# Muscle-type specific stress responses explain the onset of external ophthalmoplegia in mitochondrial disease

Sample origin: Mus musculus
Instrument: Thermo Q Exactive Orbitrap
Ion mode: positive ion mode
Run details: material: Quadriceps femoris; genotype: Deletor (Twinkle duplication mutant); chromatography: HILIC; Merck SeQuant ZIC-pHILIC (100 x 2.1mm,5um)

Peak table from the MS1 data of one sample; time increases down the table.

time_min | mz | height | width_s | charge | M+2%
9.45 | 126.103 | 1.1e6 | 9 | - | -
9.45 | 241.428 | 6.8e5 | 10 | - | -
9.45 | 280.083 | 6.7e5 | 12 | - | -
9.45 | 453.221 | 5.1e5 | 17 | - | -
9.45 | 97.076 | 4.1e5 | 14 | - | -
9.45 | 68.049 | 3.7e5 | 8 | - | -
9.47 | 241.150 | 2.4e6 | 12 | - | -
9.47 | 241.106 | 1.3e6 | 8 | - | -
9.47 | 554.910 | 1.3e6 | 15 | - | -
9.47 | 240.729 | 5.6e5 | 14 | - | -
9.49 | 95.060 | 2.0e6 | 6 | - | -
9.49 | 82.053 | 1.1e6 | 46 | - | -
9.49 | 121.064 | 6.1e5 | 7 | - | -
9.49 | 241.529 | 6.0e5 | 16 | - | -
9.51 | 214.091 | 8.6e5 | 31 | - | -
9.51 | 274.092 | 4.7e5 | 5 | - | -
9.51 | 60.045 | 2.7e5 | 8 | - | -
9.52 | 452.218 | 2.0e6 | 19 | - | -
9.52 | 310.113 | 6.8e5 | 9 | - | -
9.52 | 188.103 | 5.8e5 | 10 | - | -
9.52 | 314.148 | 5.7e5 | 7 | - | -
9.52 | 225.132 | 4.1e5 | 23 | - | -
9.54 | 234.963 | 2.1e6 | 10 | - | -
9.54 | 90.055 | 2.1e6 | 12 | - | -
9.54 | 272.919 | 9.7e5 | 9 | - | -
9.54 | 176.867 | 6.9e5 | 7 | - | -
9.54 | 334.920 | 6.6e5 | 7 | - | -
9.54 | 134.081 | 5.8e5 | 10 | - | -
9.54 | 260.172 | 4.9e5 | 9 | - | -
9.54 | 238.876 | 4.9e5 | 16 | - | -
9.54 | 102.091 | 4.4e5 | 20 | - | -
9.56 | 138.600 | 2.1e6 | 8 | - | -
9.56 | 205.118 | 1.2e6 | 7 | - | -
9.56 | 474.056 | 7.0e5 | 7 | - | -
9.56 | 372.875 | 4.6e5 | 10 | - | -
9.56 | 589.298 | 3.5e5 | 13 | 2 | -
9.56 | 233.846 | 2.9e5 | 7 | - | -
9.56 | 86.060 | 2.9e5 | 23 | - | -
9.58 | 194.085 | 1.2e6 | 41 | - | -
9.58 | 235.932 | 1.1e6 | 10 | - | -
9.58 | 176.868 | 8.6e5 | 14 | - | -
9.58 | 176.884 | 7.2e5 | 13 | - | -
9.58 | 176.882 | 6.6e5 | 9 | - | -
9.58 | 295.934 | 5.6e5 | 12 | - | -
9.58 | 187.108 | 5.5e5 | 6 | - | -
9.58 | 440.786 | 5.4e5 | 16 | - | -
9.58 | 197.975 | 4.7e5 | 12 | - | -
9.58 | 236.962 | 4.6e5 | 9 | - | -
9.58 | 195.123 | 3.6e5 | 9 | - | -
9.58 | 434.876 | 3.6e5 | 8 | - | -
9.58 | 391.977 | 3.0e5 | 6 | - | -
9.58 | 251.944 | 2.8e5 | 9 | - | -
9.58 | 172.116 | 2.7e5 | 19 | - | -
9.58 | 144.982 | 2.7e5 | 14 | - | -
9.58 | 230.079 | 2.6e5 | 6 | - | -
9.58 | 166.086 | 2.4e5 | 5 | - | -
9.58 | 139.101 | 2.4e5 | 5 | - | -
9.58 | 130.087 | 2.3e5 | 8 | - | -
9.58 | 297.932 | 2.2e5 | 6 | - | -
9.58 | 288.007 | 1.8e5 | 12 | - | -
9.58 | 234.134 | 1.7e5 | 19 | - | -
9.60 | 333.890 | 2.1e6 | 12 | - | -
9.60 | 433.846 | 1.2e6 | 10 | - | -
9.60 | 395.890 | 1.1e6 | 9 | - | -
9.60 | 416.742 | 6.8e5 | 16 | - | -
9.60 | 56.050 | 6.4e5 | 15 | - | -
9.60 | 335.888 | 5.6e5 | 10 | - | -
9.60 | 576.701 | 5.4e5 | 14 | - | -
9.60 | 495.847 | 4.9e5 | 10 | - | -
9.60 | 640.699 | 4.8e5 | 14 | - | -
9.60 | 540.743 | 4.4e5 | 14 | - | -
9.60 | 207.918 | 4.3e5 | 10 | - | -
9.60 | 514.700 | 4.2e5 | 16 | - | -
9.60 | 533.802 | 4.1e5 | 10 | - | -
9.60 | 595.803 | 3.8e5 | 9 | - | -
9.60 | 221.042 | 3.8e5 | 10 | - | -
9.60 | 676.657 | 3.4e5 | 13 | - | -
9.60 | 236.838 | 3.4e5 | 13 | - | -
9.60 | 364.117 | 3.4e5 | 12 | - | -
9.60 | 137.046 | 3.4e5 | 20 | - | -
9.60 | 140.918 | 3.2e5 | 15 | - | -
9.60 | 356.157 | 2.9e5 | 8 | - | -
9.60 | 380.784 | 2.9e5 | 13 | - | -
9.60 | 98.926 | 2.8e5 | 14 | - | -
9.60 | 397.888 | 2.5e5 | 10 | - | -
9.60 | 480.741 | 2.3e5 | 12 | - | -
9.60 | 497.845 | 1.8e5 | 10 | - | -
9.60 | 678.655 | 1.7e5 | 12 | - | -
9.62 | 191.103 | 1.2e6 | 10 | - | -
9.62 | 352.992 | 5.9e5 | 8 | - | -
9.62 | 94.927 | 3.7e5 | 15 | - | -
9.62 | 94.933 | 3.4e5 | 9 | - | -
9.62 | 695.758 | 3.2e5 | 8 | - | -
9.62 | 163.133 | 2.9e5 | 22 | - | -
9.62 | 389.856 | 2.3e5 | 10 | - | -
9.62 | 69.045 | 2.0e5 | 15 | - | -
9.62 | 136.062 | 1.1e5 | 10 | - | -
9.64 | 178.880 | 6.7e5 | 26 | - | -
9.64 | 252.049 | 6.1e5 | 16 | - | -
9.64 | 222.113 | 4.7e5 | 28 | - | -
9.64 | 435.844 | 4.7e5 | 9 | - | -
9.64 | 315.791 | 2.3e5 | 9 | - | -
9.64 | 205.107 | 1.4e5 | 8 | - | -
9.64 | 608.276 | 1.3e5 | 7 | 2 | -
9.64 | 162.900 | 1.2e5 | 8 | - | -
9.64 | 215.094 | 1.0e5 | 8 | - | -
9.66 | 59.061 | 1.1e6 | 20 | - | -
9.66 | 401.215 | 9.6e5 | 13 | - | -
9.66 | 318.784 | 4.1e5 | 14 | - | -
9.66 | 100.076 | 4.1e5 | 23 | - | -
9.66 | 371.846 | 4.1e5 | 12 | - | -
9.66 | 72.081 | 3.5e5 | 21 | - | -
9.66 | 179.877 | 2.9e5 | 14 | - | -
9.66 | 212.852 | 2.7e5 | 9 | - | -
9.66 | 298.814 | 2.6e5 | 14 | - | -
9.66 | 176.938 | 2.4e5 | 15 | - | -
9.66 | 738.657 | 2.3e5 | 12 | - | -
9.66 | 78.956 | 2.0e5 | 15 | - | -
9.66 | 516.699 | 2.0e5 | 8 | - | -
9.66 | 454.698 | 1.6e5 | 12 | - | -
9.66 | 176.889 | 1.6e5 | 9 | - | -
9.66 | 90.091 | 1.3e5 | 13 | - | -
9.66 | 316.812 | 1.2e5 | 6 | - | -
9.66 | 407.065 | 1.1e5 | 6 | - | -
9.66 | 320.092 | 1.1e5 | 7 | - | -
9.66 | 342.828 | 1.1e5 | 7 | - | -
9.68 | 370.754 | 1.8e6 | 14 | - | -
9.68 | 414.744 | 1.6e6 | 16 | - | -
9.68 | 638.701 | 8.1e5 | 16 | - | -
9.68 | 372.752 | 7.0e5 | 14 | - | -
9.68 | 332.147 | 4.3e5 | 10 | - | -
9.68 | 129.066 | 3.9e5 | 9 | - | -
9.68 | 232.041 | 3.5e5 | 20 | - | -
9.68 | 452.699 | 3.0e5 | 15 | - | -
9.68 | 280.828 | 2.8e5 | 13 | - | -
9.68 | 243.981 | 2.8e5 | 12 | - | -
9.68 | 216.868 | 2.3e5 | 15 | - | -
9.68 | 374.750 | 1.4e5 | 8 | - | -
9.68 | 156.077 | 1.4e5 | 9 | - | -
9.70 | 94.933 | 2.3e5 | 7 | - | -
9.70 | 176.814 | 1.3e5 | 6 | - | -
9.72 | 277.095 | 2.1e5 | 13 | - | -
9.72 | 256.131 | 1.9e5 | 13 | - | -
9.72 | 180.878 | 1.6e5 | 6 | - | -
9.72 | 178.108 | 1.5e5 | 6 | - | -
9.72 | 147.113 | 1.4e5 | 10 | - | -
9.72 | 274.949 | 1.3e5 | 5 | - | -
9.72 | 131.118 | 1.2e5 | 7 | - | -
9.72 | 614.656 | 1.1e5 | 9 | - | -
9.74 | 251.055 | 6.6e5 | 24 | - | -
9.74 | 239.139 | 5.3e5 | 23 | - | -
9.74 | 60.081 | 3.4e5 | 5 | - | -
9.74 | 119.090 | 2.2e5 | 16 | - | -
9.74 | 240.874 | 1.1e5 | 9 | - | -
9.74 | 306.264 | 1.0e5 | 7 | - | -
9.76 | 247.140 | 1.6e6 | 10 | 1 | -
9.76 | 439.803 | 1.1e6 | 6 | - | -
9.76 | 203.223 | 7.8e5 | 24 | - | -
9.76 | 230.922 | 7.1e5 | 5 | - | -
9.76 | 395.813 | 6.8e5 | 6 | - | -
9.76 | 501.803 | 5.9e5 | 5 | - | -
9.76 | 441.800 | 4.5e5 | 5 | - | -
9.76 | 539.759 | 4.1e5 | 5 | - | -
9.76 | 358.948 | 3.6e5 | 6 | - | -
9.76 | 334.022 | 3.4e5 | 6 | - | -
9.76 | 397.810 | 3.4e5 | 5 | - | -
9.76 | 477.759 | 2.5e5 | 5 | - | -
9.76 | 227.032 | 1.8e5 | 7 | - | -
9.78 | 259.898 | 2.2e6 | 6 | - | -
9.78 | 283.880 | 1.5e6 | 6 | - | -
9.78 | 341.844 | 1.3e6 | 6 | - | -
9.78 | 401.847 | 8.8e5 | 7 | - | -
9.78 | 553.169 | 7.2e5 | 5 | - | -
9.78 | 301.890 | 6.9e5 | 6 | - | -
9.78 | 502.817 | 5.6e5 | 5 | - | -
9.78 | 236.993 | 3.6e5 | 7 | - | -
9.78 | 285.878 | 3.5e5 | 6 | - | -
9.78 | 413.022 | 3.1e5 | 5 | - | -
9.78 | 322.063 | 2.3e5 | 5 | - | -
9.78 | 503.801 | 2.3e5 | 5 | - | -
9.78 | 158.154 | 2.2e5 | 17 | - | -
9.78 | 601.759 | 2.2e5 | 5 | - | -
9.78 | 292.212 | 1.7e5 | 14 | - | -
9.80 | 245.924 | 2.1e6 | 8 | - | -
9.80 | 527.875 | 1.8e6 | 6 | - | -
9.80 | 459.037 | 1.7e6 | 5 | - | -
9.80 | 420.871 | 1.4e6 | 5 | - | -
9.80 | 464.861 | 1.3e6 | 5 | - | -
9.80 | 104.107 | 8.5e5 | 5 | - | -
9.80 | 466.858 | 5.5e5 | 5 | - | -
9.80 | 422.868 | 5.3e5 | 5 | - | -
9.80 | 410.891 | 3.9e5 | 7 | - | -
9.80 | 247.922 | 3.4e5 | 6 | - | -
9.80 | 202.933 | 2.9e5 | 6 | - | -
9.80 | 245.081 | 2.8e5 | 10 | - | -
9.80 | 261.896 | 2.2e5 | 5 | - | -
9.80 | 71.073 | 2.0e5 | 6 | - | -
9.82 | 258.122 | 2.2e6 | 9 | - | -
9.82 | 408.894 | 1.2e6 | 6 | - | -
9.82 | 491.917 | 9.9e5 | 6 | - | -
